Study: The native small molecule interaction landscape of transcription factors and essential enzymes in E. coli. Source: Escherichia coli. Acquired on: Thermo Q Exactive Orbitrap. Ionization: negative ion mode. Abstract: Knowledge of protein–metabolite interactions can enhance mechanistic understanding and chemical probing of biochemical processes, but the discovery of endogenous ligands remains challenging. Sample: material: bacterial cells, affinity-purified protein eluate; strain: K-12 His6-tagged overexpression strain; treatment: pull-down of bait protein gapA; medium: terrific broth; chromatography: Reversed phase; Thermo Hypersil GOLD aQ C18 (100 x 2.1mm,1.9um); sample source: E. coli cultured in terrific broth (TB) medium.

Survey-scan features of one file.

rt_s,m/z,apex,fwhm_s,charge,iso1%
6,1281.973,9.5e3,6,-,-
9,168.019,1.1e4,15,-,-
13,248.973,9.8e3,10,-,-
13,255.087,9.1e3,10,-,-
13,166.983,9.1e3,10,-,-
14,270.252,9.8e3,9,-,-
15,193.107,1.0e4,17,-,-
15,145.013,8.6e3,14,-,-
19,243.087,1.0e4,14,-,-
20,312.914,1.0e4,13,-,-
22,149.079,1.3e4,30,-,-
23,216.853,8.0e4,46,-,-
23,194.832,1.6e4,33,-,-
23,208.934,1.4e4,19,-,-
23,171.029,1.4e4,13,-,-
23,368.870,1.2e4,37,-,-
23,244.985,1.1e4,14,-,-
23,197.909,1.1e4,12,-,-
24,217.853,1.7e4,45,-,-
24,130.094,1.3e4,14,-,-
24,558.779,1.1e4,12,-,-
24,241.071,9.7e3,9,-,-
24,144.991,9.0e3,9,-,-
24,166.039,8.2e3,10,-,-
25,284.867,2.0e4,45,-,-
25,270.903,1.1e4,32,-,-
25,119.049,1.0e4,33,-,-
25,239.165,9.0e3,10,-,-
27,134.060,1.2e4,17,-,-
28,201.131,9.0e3,12,-,-
29,171.977,1.2e4,32,-,-
29,298.247,1.2e4,33,-,-
29,221.118,1.0e4,13,-,-
29,107.016,1.0e4,10,-,-
29,168.102,8.6e3,6,-,-
31,265.144,1.2e4,31,-,-
31,237.149,9.3e3,26,-,-
32,1281.973,1.3e4,8,-,-
32,196.082,1.2e4,27,-,-
32,144.102,1.2e4,10,-,-
32,231.005,8.7e3,10,-,-
33,116.042,1.4e4,48,-,-
33,148.039,1.2e4,23,-,-
33,308.844,1.0e4,6,-,-
34,426.836,1.3e4,19,-,-
34,161.063,9.3e3,15,-,-
36,215.055,1.1e4,18,-,-
36,129.036,1.1e4,18,-,-
38,151.987,1.1e4,5,-,-
38,131.045,1.0e4,22,-,-
38,336.815,9.4e3,14,-,-
41,453.814,1.2e4,14,-,-
41,135.080,1.2e4,37,-,-
41,169.907,1.1e4,12,-,-
41,362.891,1.1e4,24,-,-
41,157.068,9.1e3,17,-,-
42,161.912,4.9e4,50,-,-
42,146.992,1.4e4,46,-,-
42,190.980,1.4e4,13,-,-
42,194.977,1.3e4,26,-,-
42,506.831,1.0e4,15,-,-
42,230.947,1.0e4,14,-,-
45,144.054,1.2e4,26,-,-
45,186.157,1.1e4,19,-,-
45,242.212,9.5e3,9,-,-
45,390.831,9.4e3,14,-,-
45,239.165,9.0e3,10,-,-
46,134.972,1.3e4,13,-,-
46,166.983,1.0e4,14,-,-
47,124.990,1.4e4,39,-,-
47,147.044,1.3e4,26,-,-
47,138.940,1.2e4,9,-,-
47,201.131,1.2e4,10,-,-
47,107.049,1.1e4,12,-,-
47,123.055,1.1e4,24,-,-
47,267.160,9.7e3,8,-,-
49,241.976,5.8e4,35,-,-
49,116.961,1.7e4,31,-,-
52,208.934,1.1e5,9,-,-
54,313.150,1.0e5,6,-,-
55,297.119,1.5e5,5,-,-
56,283.059,1.5e5,5,-,-
56,247.082,1.5e5,5,-,-
56,293.124,1.5e5,7,-,-
56,184.060,1.5e5,6,-,-
56,201.053,1.4e5,5,-,-
56,261.098,1.4e5,5,-,-
56,325.150,1.4e5,5,-,-
56,280.974,1.4e5,5,-,-
56,353.145,1.4e5,5,-,-
56,275.113,1.3e5,5,-,-
56,118.898,1.3e5,4,-,-
56,242.066,1.2e5,4,-,-
56,209.045,1.2e5,5,-,-
56,154.013,1.2e5,5,-,-
56,228.087,1.2e5,5,-,-
56,124.039,1.2e5,5,-,-
56,213.076,1.2e5,10,-,-
56,273.098,1.2e5,5,-,-
56,210.040,1.2e5,4,-,-
56,243.087,1.2e5,5,-,-
56,157.013,1.1e5,4,-,-
56,244.118,1.1e5,4,-,-
56,114.018,1.1e5,6,-,-
56,263.113,1.1e5,5,-,-
56,210.076,1.1e5,5,-,-
56,183.065,1.1e5,6,-,-
56,241.071,1.1e5,5,-,-
56,202.071,1.1e5,4,-,-
56,158.045,1.0e5,5,-,-
56,341.145,1.0e5,5,-,-
56,355.161,9.9e4,5,-,-
56,217.107,9.9e4,6,-,-
56,139.002,9.9e4,6,-,-
56,182.045,9.7e4,7,-,-
56,255.087,7.9e4,4,-,-
56,226.986,7.7e4,12,-,-
56,287.113,6.6e4,5,-,-
57,295.139,1.3e5,10,-,-
57,248.973,1.1e5,6,-,-
57,289.129,1.1e5,6,-,-
57,167.034,1.1e5,6,-,-
57,295.818,1.0e5,8,-,-
57,166.050,1.0e5,5,-,-
57,361.150,9.6e4,5,-,-
57,369.176,8.2e4,6,-,-
57,257.103,7.9e4,5,-,-
57,154.086,7.4e4,5,-,-
57,241.997,7.4e4,5,-,-
57,105.018,7.3e4,5,-,-
57,229.108,7.2e4,6,-,-
57,198.113,6.8e4,6,-,-
57,140.070,5.9e4,5,-,-
58,259.118,1.5e5,7,-,-
58,111.007,9.9e4,10,-,-
58,147.065,8.8e4,8,-,-
60,159.102,1.2e5,7,-,-
60,243.160,1.1e5,9,-,-
60,165.055,1.1e5,11,-,-
60,243.123,9.0e4,7,-,-
62,297.964,1.5e5,5,-,-
62,127.896,1.2e5,6,-,-
64,277.985,1.4e5,5,-,-
65,939.700,1.5e5,8,-,-
68,540.824,1.5e5,10,-,-
71,429.846,1.4e5,12,-,-
72,500.815,1.1e5,11,-,-
72,621.814,1.0e5,9,-,-
72,248.894,9.5e4,13,-,-
74,394.851,1.5e5,11,-,-
74,354.877,8.3e4,8,-,-
75,323.882,1.1e5,13,-,-
75,131.070,7.4e4,348,-,-
76,469.858,7.4e4,11,-,-
77,304.900,1.4e5,21,-,-
77,221.102,8.9e4,34,-,-
77,127.896,6.9e4,25,-,-
78,125.899,1.4e5,9,-,-
78,390.831,8.0e4,23,-,-
78,331.893,6.1e4,12,-,-
79,356.903,6.7e4,14,-,-
79,1071.973,5.3e4,8,-,-
81,198.936,1.1e5,30,-,-
81,238.928,4.8e4,17,-,-
82,1215.593,4.1e4,12,-,-
82,123.007,3.8e4,331,-,-
83,125.899,1.3e5,6,-,-
83,373.884,1.2e5,14,-,-
83,147.029,8.5e4,24,-,-
83,350.838,5.7e4,32,-,-
84,159.102,5.1e4,361,-,-
84,324.859,4.1e4,22,-,-
85,147.019,7.2e4,425,-,-
87,136.961,4.0e4,32,-,-
87,162.904,3.0e4,22,-,-
88,284.867,1.0e5,42,-,-
88,116.070,3.8e4,65,-,-
89,231.087,1.4e5,24,-,-
89,215.092,1.2e5,31,-,-
89,125.899,1.1e5,16,-,-
89,214.108,1.1e5,24,-,-
89,244.874,1.1e5,42,-,-
89,259.118,4.2e4,27,-,-
89,149.044,4.0e4,341,-,-
89,217.071,4.0e4,26,-,-
89,820.717,3.4e4,14,-,-
89,275.113,2.9e4,11,-,-
89,118.040,2.7e4,311,-,-
89,189.039,2.4e4,19,-,-
90,247.082,3.0e4,15,-,-
90,261.134,3.0e4,14,-,-
91,245.102,4.5e4,20,-,-
93,289.129,4.5e4,21,-,-
93,130.058,2.4e4,318,-,-
93,158.933,2.2e4,19,-,-
93,206.897,2.2e4,28,-,-
94,277.129,8.0e4,26,-,-
94,198.040,5.7e4,17,-,-
94,191.107,3.2e4,325,-,-
94,138.909,3.2e4,30,-,-
